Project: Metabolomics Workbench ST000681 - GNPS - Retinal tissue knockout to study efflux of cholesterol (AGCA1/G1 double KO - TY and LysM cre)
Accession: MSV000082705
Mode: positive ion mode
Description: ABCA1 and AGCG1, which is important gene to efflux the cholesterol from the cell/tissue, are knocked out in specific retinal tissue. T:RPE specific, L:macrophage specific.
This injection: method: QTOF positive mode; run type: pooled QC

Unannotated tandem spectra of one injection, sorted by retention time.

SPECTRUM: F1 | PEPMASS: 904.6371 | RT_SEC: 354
Peak	mass	Height
1	341.306	6
2	627.535	100
3	828.556	3
4	844.615	2
5	862.624	3
6	887.568	25
END

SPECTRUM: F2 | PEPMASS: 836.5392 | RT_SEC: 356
Peak	mass	Height
1	184.073	16
2	651.538	43
3	751.578	2
4	832.591	100
5	836.550	52
END

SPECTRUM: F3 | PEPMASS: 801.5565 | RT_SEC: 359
Peak	mass	Height
1	184.073	23
2	219.174	14
3	770.503	2
4	770.574	100
5	801.564	22
END

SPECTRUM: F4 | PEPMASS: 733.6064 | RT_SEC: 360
Peak	mass	Height
1	124.999	2
2	184.073	100
3	185.076	24
4	668.499	2
5	717.591	5
6	727.579	6
7	730.599	36
8	731.223	5
END

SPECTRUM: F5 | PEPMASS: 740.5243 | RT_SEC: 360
Peak	mass	Height
1	184.074	47
2	185.076	7
3	599.503	46
4	733.560	100
5	740.532	53
END

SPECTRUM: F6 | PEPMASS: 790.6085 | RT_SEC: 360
Peak	mass	Height
1	184.073	22
2	369.353	9
3	404.392	4
4	549.491	4
5	571.469	12
6	599.508	23
7	649.521	3
8	695.459	15
9	732.557	100
10	733.558	21
11	740.534	25
12	754.542	92
13	790.600	38
END

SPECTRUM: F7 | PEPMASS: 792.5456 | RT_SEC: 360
Peak	mass	Height
1	184.073	23
2	369.352	8
3	404.389	3
4	571.471	4
5	599.508	9
6	603.543	3
7	649.514	4
8	695.467	6
9	732.557	100
10	733.559	12
11	734.563	12
12	740.532	11
13	754.538	49
14	790.596	30
END

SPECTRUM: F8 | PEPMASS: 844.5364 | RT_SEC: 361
Peak	mass	Height
1	184.073	19
2	627.532	19
3	661.453	2
4	732.555	11
5	734.554	3
6	734.586	2
7	754.533	7
8	764.561	20
9	785.447	6
10	785.471	2
11	790.603	4
12	792.564	4
13	794.568	100
14	812.572	58
15	822.596	47
16	844.526	94
END

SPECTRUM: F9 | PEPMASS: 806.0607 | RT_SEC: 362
Peak	mass	Height
1	86.097	3
2	125.000	8
3	184.073	100
4	184.856	6
5	184.962	4
6	185.065	4
7	185.168	4
8	478.330	3
9	496.342	6
10	550.331	3
11	623.504	3
12	804.005	19
END

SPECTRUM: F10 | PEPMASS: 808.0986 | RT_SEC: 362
Peak	mass	Height
1	125.000	4
2	184.073	100
3	185.076	24
4	186.078	9
5	806.008	6
6	806.575	7
END

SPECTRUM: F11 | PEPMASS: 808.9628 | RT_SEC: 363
Peak	mass	Height
1	125.000	3
2	184.073	100
3	185.076	21
4	186.077	9
5	806.006	3
END

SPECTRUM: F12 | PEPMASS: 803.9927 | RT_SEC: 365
Peak	mass	Height
1	146.982	3
2	184.073	15
3	599.503	4
4	621.486	52
5	623.502	9
6	745.480	52
7	755.608	12
8	764.560	100
9	782.576	3
10	783.576	4
END

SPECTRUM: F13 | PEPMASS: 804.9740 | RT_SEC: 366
Peak	mass	Height
1	146.981	6
2	184.073	17
3	313.277	3
4	489.238	3
5	599.505	8
6	600.512	5
7	621.488	100
8	622.489	54
9	717.599	3
10	745.478	94
11	746.483	51
12	764.563	20
13	782.575	7
14	783.583	4
15	784.569	2
16	801.989	3
17	802.987	2
END

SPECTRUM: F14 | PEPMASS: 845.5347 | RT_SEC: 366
Peak	mass	Height
1	184.072	5
2	621.486	12
3	622.489	17
4	745.479	9
5	746.486	16
6	758.571	19
7	804.552	50
8	805.559	100
END

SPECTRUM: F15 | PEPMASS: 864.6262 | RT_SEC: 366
Peak	mass	Height
1	184.072	15
2	522.527	4
3	540.533	7
4	621.485	9
5	622.488	14
6	745.482	8
7	746.479	16
8	758.570	55
9	782.575	2
10	804.554	51
11	805.556	100
12	806.569	33
13	845.528	3
14	845.667	3
15	846.632	3
16	864.625	14
END

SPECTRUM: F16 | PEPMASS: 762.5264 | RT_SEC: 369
Peak	mass	Height
1	184.073	100
2	185.076	43
3	186.078	43
4	187.080	11
5	757.575	16
6	758.572	76
7	760.152	4
END

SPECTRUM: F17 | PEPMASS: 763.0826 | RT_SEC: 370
Peak	mass	Height
1	184.073	100
2	185.076	48
3	186.078	53
4	187.080	14
5	757.601	5
6	758.576	38
7	761.573	6
END

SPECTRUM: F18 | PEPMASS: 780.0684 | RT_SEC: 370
Peak	mass	Height
1	146.981	6
2	184.073	33
3	575.504	6
4	597.486	27
5	623.508	3
6	624.509	4
7	625.510	35
8	721.480	35
9	758.572	52
10	759.570	14
11	760.578	9
12	761.574	3
13	762.584	67
14	763.582	16
15	766.501	2
16	766.573	100
END

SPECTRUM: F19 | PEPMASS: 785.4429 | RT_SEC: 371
Peak	mass	Height
1	124.999	3
2	184.073	100
3	185.076	25
4	186.078	16
5	782.573	48
6	783.077	3
END

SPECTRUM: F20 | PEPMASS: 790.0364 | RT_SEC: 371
Peak	mass	Height
1	184.073	19
2	185.076	5
3	186.078	3
4	785.584	100
END

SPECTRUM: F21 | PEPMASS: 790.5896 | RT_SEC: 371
Peak	mass	Height
1	184.073	28
2	478.331	2
3	649.522	5
4	782.571	5
5	785.582	73
6	790.581	100
END

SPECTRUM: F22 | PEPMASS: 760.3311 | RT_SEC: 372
Peak	mass	Height
1	86.097	3
2	125.000	7
3	184.073	100
4	185.075	52
5	186.077	29
6	497.343	2
7	498.346	2
8	758.155	12
END

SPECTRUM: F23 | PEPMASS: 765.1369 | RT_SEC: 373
Peak	mass	Height
1	184.073	6
2	185.076	2
3	579.535	5
4	580.539	30
5	623.504	12
6	624.507	100
7	760.579	15
END

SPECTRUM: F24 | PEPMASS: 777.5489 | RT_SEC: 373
Peak	mass	Height
1	184.073	3
2	478.331	9
3	502.330	11
4	575.508	4
5	579.535	4
6	580.537	34
7	623.507	10
8	624.508	100
9	765.531	82
END

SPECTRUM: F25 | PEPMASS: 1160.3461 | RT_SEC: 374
Peak	mass	Height
1	184.072	10
2	478.333	16
3	502.328	17
4	575.499	7
5	624.508	20
6	758.571	63
7	759.568	11
8	765.534	23
9	777.565	41
10	778.047	8
11	780.553	100
12	781.556	44
13	782.565	38
14	796.518	13
15	804.554	39
16	805.545	7
17	1052.765	16
18	1076.772	6
END

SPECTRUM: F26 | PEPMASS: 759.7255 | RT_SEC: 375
Peak	mass	Height
1	86.097	3
2	125.000	7
3	184.073	100
4	184.856	3
5	184.961	5
6	185.075	35
7	496.340	3
8	497.344	3
9	576.508	2
10	731.605	3
11	757.155	15
END

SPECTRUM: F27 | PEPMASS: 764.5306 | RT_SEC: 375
Peak	mass	Height
1	184.073	4
2	579.534	100
3	623.504	59
4	760.581	2
5	761.582	27
6	764.535	92
END

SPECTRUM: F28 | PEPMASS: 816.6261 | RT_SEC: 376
Peak	mass	Height
1	184.073	64
2	758.571	100
3	808.587	80
END

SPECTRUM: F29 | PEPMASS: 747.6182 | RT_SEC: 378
Peak	mass	Height
1	184.073	100
2	185.076	12
3	745.186	3
END

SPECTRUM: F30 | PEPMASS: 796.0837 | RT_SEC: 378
Peak	mass	Height
1	124.999	2
2	184.073	79
3	185.076	14
4	186.078	6
5	784.589	11
6	785.592	10
7	786.595	100
END
